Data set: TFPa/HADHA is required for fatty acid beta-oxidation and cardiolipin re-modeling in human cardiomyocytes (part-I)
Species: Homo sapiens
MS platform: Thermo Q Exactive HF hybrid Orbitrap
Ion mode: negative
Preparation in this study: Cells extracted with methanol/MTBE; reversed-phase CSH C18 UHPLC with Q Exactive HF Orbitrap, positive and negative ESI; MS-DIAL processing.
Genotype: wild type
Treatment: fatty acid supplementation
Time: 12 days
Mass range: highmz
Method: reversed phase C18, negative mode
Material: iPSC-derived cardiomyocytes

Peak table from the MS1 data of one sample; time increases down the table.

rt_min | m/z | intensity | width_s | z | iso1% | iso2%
9.36 | 1352.971 | 2.1e4 | 5 | 1 | 47 | -
9.37 | 1439.024 | 2.0e4 | 6 | - | - | -
9.37 | 1399.965 | 7.0e4 | 6 | 1 | 85 | 46
9.38 | 1427.991 | 1.3e5 | 6 | 1 | 48 | -
9.38 | 1351.967 | 3.0e4 | 5 | - | - | -
9.38 | 1483.938 | 2.8e4 | 5 | - | - | -
9.38 | 1533.067 | 2.0e4 | 10 | - | - | -
9.39 | 1485.936 | 2.2e4 | 6 | 1 | 57 | 26
9.40 | 1407.009 | 9.5e4 | 6 | 1 | 26 | 6
9.40 | 1511.956 | 4.2e4 | 6 | 1 | 52 | 25
9.40 | 1484.941 | 2.8e4 | 5 | - | - | -
9.40 | 1507.967 | 2.8e4 | 5 | 1 | 105 | -
9.41 | 1509.958 | 4.2e4 | 5 | 1 | 122 | -
9.42 | 1533.998 | 4.0e4 | 6 | 1 | 103 | -
9.42 | 1473.977 | 3.2e4 | 6 | 1 | 79 | -
9.43 | 1536.974 | 4.7e4 | 6 | - | - | -
9.43 | 1523.073 | 2.6e4 | 7 | 1 | 107 | 47
9.45 | 1537.974 | 3.6e4 | 6 | 1 | 60 | -
9.46 | 1499.991 | 2.1e4 | 7 | 1 | 83 | -
9.46 | 1459.039 | 9.2e4 | 6 | 1 | 27 | 7
9.46 | 1535.975 | 3.6e4 | 6 | - | - | -
9.46 | 1560.019 | 3.3e4 | 5 | 1 | 94 | 73
9.47 | 1504.027 | 1.0e5 | 7 | - | - | -
9.47 | 1563.991 | 2.5e4 | 6 | - | - | -
9.49 | 1505.031 | 8.3e4 | 7 | - | - | -
9.51 | 1508.061 | 8.6e4 | 6 | - | - | -
9.51 | 1530.044 | 3.0e4 | 6 | 1 | 99 | -
9.52 | 1532.052 | 1.7e4 | 6 | - | - | -
9.52 | 1509.065 | 7.8e4 | 6 | 1 | 47 | -
9.56 | 1300.918 | 2.5e4 | 4 | - | - | -
9.57 | 1301.923 | 1.9e4 | 5 | - | - | -
9.72 | 1408.021 | 1.8e4 | 6 | - | - | -
9.75 | 1432.030 | 9.9e4 | 5 | 1 | 88 | 42
9.75 | 1406.014 | 4.2e4 | 5 | 1 | 87 | -
9.75 | 1454.012 | 3.9e4 | 7 | 1 | 96 | -
9.75 | 1427.998 | 1.9e4 | 5 | 1 | 83 | -
9.79 | 1481.033 | 3.2e4 | 7 | - | - | -
9.79 | 1459.049 | 7.8e4 | 7 | 1 | 49 | 18
9.81 | 1458.045 | 8.7e4 | 7 | - | - | -
9.81 | 1484.060 | 4.1e4 | 7 | 1 | 95 | 39
